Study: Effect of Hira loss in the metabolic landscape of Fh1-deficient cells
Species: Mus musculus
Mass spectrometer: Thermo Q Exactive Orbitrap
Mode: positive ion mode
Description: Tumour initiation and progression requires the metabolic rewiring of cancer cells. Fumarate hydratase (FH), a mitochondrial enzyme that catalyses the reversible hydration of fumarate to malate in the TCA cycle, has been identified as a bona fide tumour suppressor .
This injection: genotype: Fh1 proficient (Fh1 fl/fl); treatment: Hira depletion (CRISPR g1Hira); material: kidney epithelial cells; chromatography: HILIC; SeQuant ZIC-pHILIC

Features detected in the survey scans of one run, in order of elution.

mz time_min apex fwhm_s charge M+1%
118.086 17.53 1.2e6 106 - -
146.980 17.53 1.1e6 145 - -
72.081 17.53 1.0e6 62 - -
88.112 17.53 8.9e5 157 - -
113.071 17.53 8.3e5 165 - -
126.055 17.53 7.5e5 42 - -
175.119 17.53 5.7e5 69 - -
92.071 17.53 4.6e5 22 - -
109.076 17.53 4.5e5 37 - -
100.112 17.53 4.1e5 28 - -
128.082 17.53 4.0e5 24 - -
100.076 17.53 3.9e5 33 - -
180.159 17.53 3.5e5 142 - -
231.133 17.53 3.4e5 164 - -
102.055 17.53 3.2e5 25 - -
117.091 17.53 2.2e5 18 - -
110.060 17.53 2.2e5 13 - -
100.039 17.53 2.1e5 30 - -
157.170 17.59 6.3e5 127 - -
139.050 17.59 2.4e5 9 - -
90.091 17.61 1.4e6 11 - -
83.060 17.67 2.2e6 20 - -
129.066 17.67 4.3e5 158 - -
617.947 17.67 4.1e5 8 - -
275.103 17.69 7.4e5 158 - -
169.097 17.71 2.3e5 34 - -
212.109 17.73 6.7e5 40 - -
161.092 17.73 2.9e5 128 - -
139.050 17.77 2.7e5 18 - -
212.115 17.79 2.2e5 26 - -
300.194 17.81 2.7e5 83 - -
445.666 17.85 2.4e5 31 - -
136.062 17.87 4.3e5 135 - -
199.180 17.87 2.2e5 13 - -
213.123 17.89 3.0e5 141 - -
406.202 17.89 2.4e5 66 - -
156.102 17.89 2.2e5 15 - -
406.690 17.89 2.1e5 7 - -
165.113 17.93 3.0e5 103 - -
124.087 17.95 2.1e6 8 - -
166.097 17.95 1.8e6 156 - -
143.040 17.95 7.0e5 69 - -
358.050 17.95 3.6e5 147 - -
187.127 17.95 3.0e5 155 - -
236.081 17.95 2.9e5 14 - -
125.107 17.95 2.7e5 73 - -
202.180 17.95 2.6e5 74 - -
291.640 17.95 2.4e5 30 - -
130.159 17.95 2.2e5 81 - -
234.133 17.95 2.2e5 73 - -
125.071 17.97 1.2e6 41 1 10
164.930 17.97 5.4e5 64 - -
340.122 17.97 2.6e5 9 - -
246.133 17.99 2.6e5 31 - -
123.040 18.01 3.5e5 89 - -
275.258 18.11 2.3e5 137 - -
550.708 18.11 2.3e5 30 - -
139.015 18.11 2.2e5 79 - -
184.073 18.13 2.1e6 159 - -
212.084 18.13 2.0e6 64 - -
124.087 18.13 1.8e6 6 - -
143.081 18.13 1.4e6 116 - -
339.620 18.13 1.4e6 5 2 24
212.081 18.13 8.6e5 58 - -
98.983 18.13 7.8e5 190 - -
187.107 18.13 7.7e5 150 - -
406.189 18.13 7.5e5 13 - -
158.165 18.13 7.4e5 65 - -
291.640 18.13 6.8e5 6 - -
300.645 18.13 6.7e5 5 - -
212.112 18.13 5.6e5 24 1 16
216.066 18.13 5.1e5 156 - -
139.050 18.13 4.1e5 18 - -
198.124 18.13 3.9e5 163 - -
156.138 18.13 3.7e5 77 - -
357.252 18.13 3.6e5 90 - -
212.075 18.13 3.2e5 8 - -
370.233 18.13 2.9e5 38 - -
142.097 18.13 2.7e5 6 - -
212.061 18.13 2.6e5 7 - -
166.086 18.13 2.6e5 32 - -
187.096 18.13 2.5e5 40 - -
244.118 18.13 2.5e5 128 - -
215.023 18.13 2.4e5 30 - -
262.907 18.13 2.4e5 39 - -
232.118 18.13 2.2e5 66 - -
332.185 18.14 2.7e5 37 - -
212.078 18.18 3.2e5 21 - -
83.060 18.20 2.2e6 21 - -
124.087 18.20 1.8e6 5 - -
147.076 18.20 4.4e5 131 - -
90.091 18.22 1.4e6 31 - -
212.109 18.22 6.8e5 38 - -
90.055 18.22 2.3e5 34 - -
88.076 18.28 2.0e6 30 - -
74.097 18.28 1.7e6 121 - -
84.044 18.28 2.2e5 8 - -
98.983 18.34 4.0e5 6 - -
164.067 18.36 3.1e5 195 - -
247.166 18.38 3.8e5 116 - -
482.230 18.42 5.3e5 24 - -
253.133 18.42 3.8e5 20 - -
272.147 18.44 9.1e5 24 - -
273.139 18.44 4.7e5 24 - -
83.060 18.50 1.8e6 12 - -
81.017 18.50 2.7e5 43 - -
212.115 18.56 2.6e5 60 - -
388.253 18.58 2.9e5 155 - -
240.142 18.58 2.3e5 7 - -
90.091 18.66 1.8e6 15 - -
102.128 18.66 1.5e6 80 - -
91.054 18.66 2.8e5 15 - -
99.055 18.66 2.8e5 44 - -
344.227 18.70 3.0e5 227 - -
156.077 18.76 3.4e5 148 - -
122.081 18.76 2.9e5 121 - -
291.640 18.76 2.5e5 32 - -
550.708 18.79 2.5e5 39 - -
83.060 18.81 1.6e6 13 - -
123.040 18.83 3.8e5 121 - -
212.075 18.83 3.2e5 34 - -
139.018 18.85 3.4e5 206 - -
427.154 18.91 2.3e5 32 - -
212.127 18.93 2.2e5 15 - -
129.102 18.95 2.2e5 8 - -
360.047 18.97 3.0e5 68 - -
168.113 18.99 2.6e5 18 - -
406.690 18.99 2.2e5 7 - -
130.050 19.01 3.3e5 89 - -
83.060 19.03 1.6e6 9 1 9
376.059 19.03 2.5e5 37 - -
299.163 19.05 2.2e5 34 - -
90.091 19.09 1.6e6 19 - -
88.076 19.09 1.5e6 20 - -
102.128 19.09 1.3e6 46 - -
83.060 19.15 2.0e6 33 - -
143.040 19.15 8.2e5 38 - -
98.983 19.15 4.2e5 5 - -
399.144 19.17 3.4e5 77 - -
372.065 19.19 7.2e5 123 - -
447.159 19.21 4.4e5 78 - -
101.071 19.23 2.8e6 9 - -
144.982 19.25 1.3e6 6 - -
234.133 19.27 2.2e5 17 - -
656.251 19.29 2.2e6 67 - -
270.148 19.29 1.5e6 80 - -
285.183 19.29 2.5e5 44 - -
315.158 19.31 1.3e6 83 - -
374.062 19.31 6.2e5 143 - -
137.115 19.31 2.8e5 115 - -
243.137 19.31 2.8e5 85 - -
144.982 19.33 1.6e6 34 - -
257.152 19.33 8.4e5 63 - -
212.112 19.33 4.8e5 61 - -
445.666 19.33 2.5e5 41 - -
265.166 19.35 2.3e5 8 - -
657.254 19.40 5.6e5 66 - -
425.177 19.40 3.5e5 60 - -
658.248 19.42 3.3e5 58 - -
190.050 19.42 2.1e5 11 - -
90.091 19.44 1.1e6 12 - -
323.174 19.44 8.8e5 80 1 8
135.101 19.44 4.8e5 164 - -
446.167 19.46 8.7e5 84 - -
220.182 19.48 2.8e5 98 - -
316.161 19.54 2.3e5 13 - -
414.259 19.56 2.3e5 32 - -
383.203 19.56 2.2e5 39 - -
212.111 19.60 6.2e5 12 - -
212.075 19.60 3.4e5 18 - -
428.275 19.62 3.7e5 83 1 16
405.172 19.62 2.2e5 25 - -
213.094 19.64 1.2e6 14 - -
462.145 19.64 2.5e5 95 - -
88.076 19.66 1.3e6 5 - -
74.097 19.66 1.2e6 28 - -
382.200 19.66 1.0e6 66 - -
212.103 19.68 1.5e6 57 - -
88.076 19.82 1.9e6 8 1 3
83.060 19.82 1.8e6 26 - -
102.128 19.82 1.7e6 27 - -
193.095 19.82 5.6e5 36 - -
119.040 19.82 5.3e5 119 - -
212.078 19.82 4.6e5 20 - -
149.117 19.82 3.5e5 72 - -
212.115 19.82 3.3e5 21 - -
84.044 19.82 2.3e5 12 - -
180.086 19.82 2.3e5 11 - -
112.087 19.88 2.7e6 12 - -
101.071 19.90 2.0e6 6 - -
432.279 19.92 2.4e5 19 - -
112.087 20.05 2.2e6 11 - -
135.101 20.19 4.7e5 98 - -
280.121 20.19 3.2e5 28 - -
152.128 20.19 3.1e5 50 - -
104.070 20.37 2.7e6 11 - -
101.071 20.43 2.5e6 36 - -
212.084 20.47 2.1e6 26 - -
95.060 20.49 2.5e6 6 - -
382.200 20.49 8.8e5 18 1 20
